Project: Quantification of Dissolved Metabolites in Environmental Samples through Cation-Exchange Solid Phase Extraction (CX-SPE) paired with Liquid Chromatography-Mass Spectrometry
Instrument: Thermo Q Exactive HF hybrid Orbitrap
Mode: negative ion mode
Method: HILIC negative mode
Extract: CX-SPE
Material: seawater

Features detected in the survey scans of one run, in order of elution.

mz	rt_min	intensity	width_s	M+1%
202.074	1.77	1.8e5	5	-
200.094	1.77	1.7e5	14	-
148.062	1.77	1.6e5	4	-
230.066	1.77	1.5e5	6	-
89.023	1.77	1.4e5	56	-
161.046	1.77	1.4e5	13	-
84.019	1.77	1.4e5	5	-
98.035	1.77	1.4e5	6	-
127.051	1.77	1.3e5	6	-
152.046	1.77	1.3e5	5	-
79.029	1.77	1.3e5	12	-
112.998	1.77	1.3e5	9	-
94.040	1.77	1.2e5	4	-
133.059	1.77	1.0e5	4	-
151.062	1.77	9.4e4	13	-
204.089	1.77	8.6e4	5	-
378.147	1.77	8.2e4	11	-
176.082	1.77	8.0e4	11	-
117.045	1.77	7.3e4	11	-
193.073	1.77	7.3e4	16	-
196.171	1.78	1.2e5	6	-
239.035	1.78	1.2e5	5	-
148.076	1.78	1.0e5	6	-
167.071	1.78	5.9e4	31	-
123.067	1.80	2.7e5	10	-
160.062	1.80	1.5e5	12	-
145.123	1.80	1.4e5	7	-
110.043	1.80	1.0e5	7	-
141.055	1.80	1.0e5	7	-
92.032	1.80	1.0e5	13	-
176.057	1.80	1.0e5	8	-
151.051	1.80	6.7e4	12	-
215.009	1.81	5.7e4	18	-
190.051	1.83	1.9e5	5	-
118.029	1.83	1.7e5	7	-
146.060	1.83	1.4e5	6	-
143.035	1.83	8.4e4	7	-
148.040	1.83	6.9e4	7	-
147.019	1.83	5.9e4	39	-
212.134	1.84	8.3e4	6	-
172.051	1.84	7.0e4	19	-
200.130	1.84	5.9e4	6	-
191.035	1.84	5.8e4	6	-
114.055	1.84	5.3e4	17	-
211.097	1.84	5.2e4	10	-
131.044	1.84	4.8e4	6	-
164.057	1.84	4.6e4	10	-
185.028	1.86	2.3e5	7	-
119.061	1.86	2.1e5	14	-
108.039	1.86	9.4e4	12	-
232.969	1.86	8.7e4	6	-
121.059	1.86	5.9e4	5	-
233.155	1.86	5.4e4	6	-
131.061	1.86	5.3e4	10	-
195.067	1.86	4.8e4	8	-
240.089	1.86	4.7e4	8	-
158.035	1.86	4.6e4	7	-
89.013	1.87	2.2e5	6	-
170.028	1.87	2.1e5	13	-
185.064	1.87	2.0e5	5	-
227.002	1.87	1.8e5	9	-
210.079	1.87	1.7e5	13	-
216.089	1.87	1.5e5	14	-
243.100	1.87	9.4e4	13	-
237.090	1.87	9.2e4	5	-
191.057	1.87	8.5e4	16	-
207.012	1.87	7.2e4	4	-
158.055	1.87	5.9e4	7	-
178.062	1.87	5.7e4	17	-
225.077	1.87	5.5e4	9	-
100.003	1.87	4.9e4	12	-
223.074	1.87	4.7e4	24	-
192.089	1.87	4.4e4	7	-
132.020	1.87	4.4e4	5	-
103.029	1.87	4.2e4	18	-
179.071	1.87	4.1e4	9	-
228.161	1.89	2.2e5	8	-
182.046	1.89	1.0e5	10	-
85.040	1.89	1.0e5	68	-
68.995	1.89	7.4e4	4	-
239.093	1.89	5.6e4	7	-
210.113	1.89	5.0e4	6	-
117.055	1.89	4.6e4	9	-
187.134	1.90	2.0e5	8	-
165.030	1.90	1.4e5	8	-
191.071	1.90	1.3e5	14	-
300.171	1.90	6.2e4	6	-
205.051	1.90	6.1e4	9	-
164.071	1.90	4.1e4	7	-
87.019	1.90	3.9e4	15	-
183.012	1.92	9.0e4	7	-
123.067	1.94	2.5e5	4	-
154.087	1.94	2.2e5	17	-
200.986	1.94	1.6e5	10	-
243.034	1.94	1.5e5	6	-
134.059	1.94	1.2e5	16	-
71.013	1.94	8.8e4	33	-
164.065	1.94	5.9e4	7	-
242.105	1.94	5.6e4	9	-
228.205	1.94	4.5e4	13	-
